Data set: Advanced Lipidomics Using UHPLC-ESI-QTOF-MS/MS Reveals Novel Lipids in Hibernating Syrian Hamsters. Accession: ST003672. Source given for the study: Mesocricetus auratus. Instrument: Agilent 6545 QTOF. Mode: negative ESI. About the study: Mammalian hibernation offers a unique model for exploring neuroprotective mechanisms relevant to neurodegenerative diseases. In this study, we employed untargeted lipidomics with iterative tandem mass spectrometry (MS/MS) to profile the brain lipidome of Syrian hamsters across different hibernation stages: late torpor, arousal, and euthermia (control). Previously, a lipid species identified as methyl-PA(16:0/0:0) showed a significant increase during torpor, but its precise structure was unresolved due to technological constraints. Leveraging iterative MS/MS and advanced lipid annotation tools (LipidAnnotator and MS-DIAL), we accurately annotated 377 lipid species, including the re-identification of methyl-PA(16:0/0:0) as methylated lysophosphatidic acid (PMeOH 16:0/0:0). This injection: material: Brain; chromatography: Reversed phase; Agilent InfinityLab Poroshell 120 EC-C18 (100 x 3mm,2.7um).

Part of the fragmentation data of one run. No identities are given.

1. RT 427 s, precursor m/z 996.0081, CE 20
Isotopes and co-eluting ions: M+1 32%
<mz>327.3837 357.9297 379.9344 469.9460 581.9581 582.9615 603.9564 604.9625 693.9702 805.9879</mz>
<rel_int>27 96 35 71 100 45 42 35 28 75</rel_int>

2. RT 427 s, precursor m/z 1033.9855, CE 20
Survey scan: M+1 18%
<mz>68.9954 112.9848 1033.9825</mz>
<rel_int>8 100 3</rel_int>

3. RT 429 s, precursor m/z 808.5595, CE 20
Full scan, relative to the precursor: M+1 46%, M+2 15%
<mz>183.0060 248.7213 368.1943 420.9921 422.9905 628.9130 643.4891 649.3555 765.4446 808.5596</mz>
<rel_int>3 2 4 4 2 2 3 2 4 100</rel_int>

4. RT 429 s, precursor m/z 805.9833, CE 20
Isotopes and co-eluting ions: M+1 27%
<mz>131.0062 141.0137 215.9393 276.2066 283.2610 393.3161 440.9737 642.4849 680.9547 805.9857</mz>
<rel_int>11 8 7 9 10 5 6 11 17 100</rel_int>

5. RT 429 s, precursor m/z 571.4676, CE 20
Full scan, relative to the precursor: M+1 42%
<mz>61.9870 118.9689 141.0197 154.0012 278.9981 293.9375 325.0055 347.1334 351.8375 394.2096</mz>
<rel_int>100 14 13 18 21 27 17 13 16 16</rel_int>

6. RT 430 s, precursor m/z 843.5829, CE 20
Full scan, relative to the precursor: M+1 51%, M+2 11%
<mz>59.0157 141.0162 300.6891 564.1780 621.0254 687.5435 761.5754 769.5370 779.6032 843.5778</mz>
<rel_int>4 100 4 3 2 8 5 5 3 4</rel_int>

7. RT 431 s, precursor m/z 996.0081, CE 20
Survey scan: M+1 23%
<mz>122.9673 357.9334 469.9454 481.9605 581.9558 593.9840 603.9556 693.9650 697.7320 805.9866</mz>
<rel_int>17 24 34 20 100 17 41 26 20 57</rel_int>

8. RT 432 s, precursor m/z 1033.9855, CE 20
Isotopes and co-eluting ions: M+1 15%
<mz>68.9955 112.9854 1033.9849</mz>
<rel_int>9 100 6</rel_int>

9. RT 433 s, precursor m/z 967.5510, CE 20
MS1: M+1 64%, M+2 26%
<mz>61.9875 141.0152 182.9709 435.9457 581.3090 764.9061 774.1112 885.5499 886.5522 967.5491</mz>
<rel_int>3 3 4 4 5 3 3 100 17 8</rel_int>

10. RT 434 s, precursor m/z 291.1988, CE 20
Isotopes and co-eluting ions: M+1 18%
<mz>79.9569 80.0189 80.9636 119.0073 242.2727 245.1554 258.1307 271.0342 286.3394 291.1985</mz>
<rel_int>22 1 3 1 3 1 3 2 1 100</rel_int>

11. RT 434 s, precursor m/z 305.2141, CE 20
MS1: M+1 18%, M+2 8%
<mz>59.0137 79.9569 99.0811 112.9863 121.0071 141.0165 146.8207 172.9535 254.7146 305.2142</mz>
<rel_int>43 19 3 4 3 19 3 3 5 100</rel_int>

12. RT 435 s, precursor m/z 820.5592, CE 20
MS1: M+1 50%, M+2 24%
<mz>137.1370 180.8079 204.0811 285.2493 327.2332 427.3680 471.0013 554.2758 635.0019 820.5600</mz>
<rel_int>1 2 2 1 2 1 2 1 2 100</rel_int>
